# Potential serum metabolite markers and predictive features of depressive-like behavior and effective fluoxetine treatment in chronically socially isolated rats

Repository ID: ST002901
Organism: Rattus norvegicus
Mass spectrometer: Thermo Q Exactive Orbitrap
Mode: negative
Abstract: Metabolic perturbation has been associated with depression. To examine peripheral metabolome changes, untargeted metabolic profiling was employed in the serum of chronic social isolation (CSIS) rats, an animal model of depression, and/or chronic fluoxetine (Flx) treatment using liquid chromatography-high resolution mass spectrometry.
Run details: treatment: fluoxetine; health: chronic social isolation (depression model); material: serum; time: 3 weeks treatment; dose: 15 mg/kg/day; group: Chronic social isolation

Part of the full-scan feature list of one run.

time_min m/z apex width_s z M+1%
16.50 287.085 2.4e4 13 - -
16.50 410.212 2.2e4 13 - -
16.50 155.047 2.1e4 20 - -
16.50 211.079 2.1e4 16 - -
16.50 415.203 1.9e4 13 - -
16.50 185.119 1.7e4 135 - -
16.50 194.104 1.6e4 85 - -
16.50 68.014 1.3e4 49 - -
16.50 159.031 1.1e4 53 - -
16.50 303.233 1.1e4 59 - -
16.55 89.002 5.3e4 13 - -
16.55 88.041 1.7e4 82 - -
16.55 123.029 9.7e3 263 - -
16.61 91.029 3.1e5 26 - -
16.61 202.120 3.0e5 13 - -
16.61 135.031 1.4e5 23 - -
16.61 342.189 7.5e4 13 - -
16.61 280.091 7.3e4 13 - -
16.61 169.076 5.9e4 10 - -
16.61 151.052 3.3e4 13 - -
16.61 77.016 1.5e4 23 - -
16.61 196.055 1.3e4 43 - -
16.66 189.125 3.5e5 13 - -
16.66 236.065 1.4e5 13 - -
16.66 86.000 1.2e5 59 - -
16.66 253.056 9.3e4 13 - -
16.66 335.157 3.6e4 20 - -
16.72 174.003 1.8e5 13 - -
16.72 235.926 1.0e5 17 - -
16.72 346.125 4.7e4 13 - -
16.72 157.873 4.5e4 16 - -
16.72 229.953 2.7e4 65 - -
16.72 187.943 2.7e4 125 - -
16.72 232.932 2.1e4 69 - -
16.72 153.032 9.6e3 214 - -
16.77 219.135 1.5e5 13 - -
16.77 146.984 3.5e4 16 - -
16.77 112.991 1.5e4 139 - -
16.83 225.100 6.0e5 10 - -
16.83 89.047 9.2e4 46 - -
16.83 129.021 3.3e4 23 - -
16.83 154.948 2.7e4 23 - -
16.83 133.052 2.5e4 39 - -
16.83 261.146 1.7e4 16 - -
16.83 77.016 1.5e4 26 - -
16.83 239.040 1.2e4 23 - -
16.83 316.115 1.1e4 39 - -
16.83 127.052 1.1e4 13 - -
16.83 127.004 9.5e3 69 - -
16.83 191.021 7.5e3 20 - -
16.83 185.083 7.5e3 26 - -
16.83 172.099 7.5e3 43 - -
16.83 141.057 7.2e3 16 - -
16.83 163.041 6.7e3 139 - -
16.88 291.028 4.6e5 16 1 9
16.88 129.057 4.2e5 76 - -
16.88 75.009 4.0e5 30 - -
16.88 101.025 3.5e5 43 - -
16.88 213.086 3.2e5 16 - -
16.88 128.934 3.1e5 112 - -
16.88 135.031 2.8e5 23 1 5
16.88 391.129 2.6e5 16 1 15
16.88 195.052 2.3e5 23 - -
16.88 153.113 2.0e5 13 - -
16.88 129.977 1.4e5 23 - -
16.88 332.032 1.2e5 16 1 16
16.88 71.014 1.0e5 43 - -
16.88 293.176 9.6e4 20 1 23
16.88 277.140 9.2e4 13 - -
16.88 149.046 8.0e4 23 - -
16.88 432.132 7.9e4 16 - -
16.88 147.031 7.3e4 20 - -
16.88 133.015 6.6e4 20 - -
16.88 140.987 5.7e4 50 - -
16.88 176.057 5.5e4 23 - -
16.88 191.104 5.5e4 10 - -
16.88 241.086 4.8e4 13 - -
16.88 96.970 4.5e4 398 - -
16.88 281.073 4.3e4 13 - -
16.88 275.056 3.5e4 16 - -
16.88 381.099 3.2e4 16 - -
16.88 289.033 3.1e4 16 - -
16.88 245.023 2.7e4 13 - -
16.88 159.067 2.6e4 36 - -
16.88 630.803 2.4e4 30 2 47
16.88 359.016 2.3e4 16 - -
16.88 286.026 2.3e4 13 - -
16.88 143.072 2.2e4 165 - -
16.88 144.031 1.8e4 20 - -
16.88 381.173 1.8e4 13 - -
16.88 188.057 1.7e4 13 - -
16.88 157.052 1.5e4 30 - -
16.88 221.155 1.4e4 20 - -
16.88 233.155 1.3e4 158 - -
16.88 164.948 1.3e4 20 - -
16.88 247.039 1.2e4 13 - -
16.88 359.179 1.2e4 13 - -
16.88 338.197 1.2e4 40 - -
16.88 171.067 1.2e4 175 - -
16.88 118.060 1.2e4 33 - -
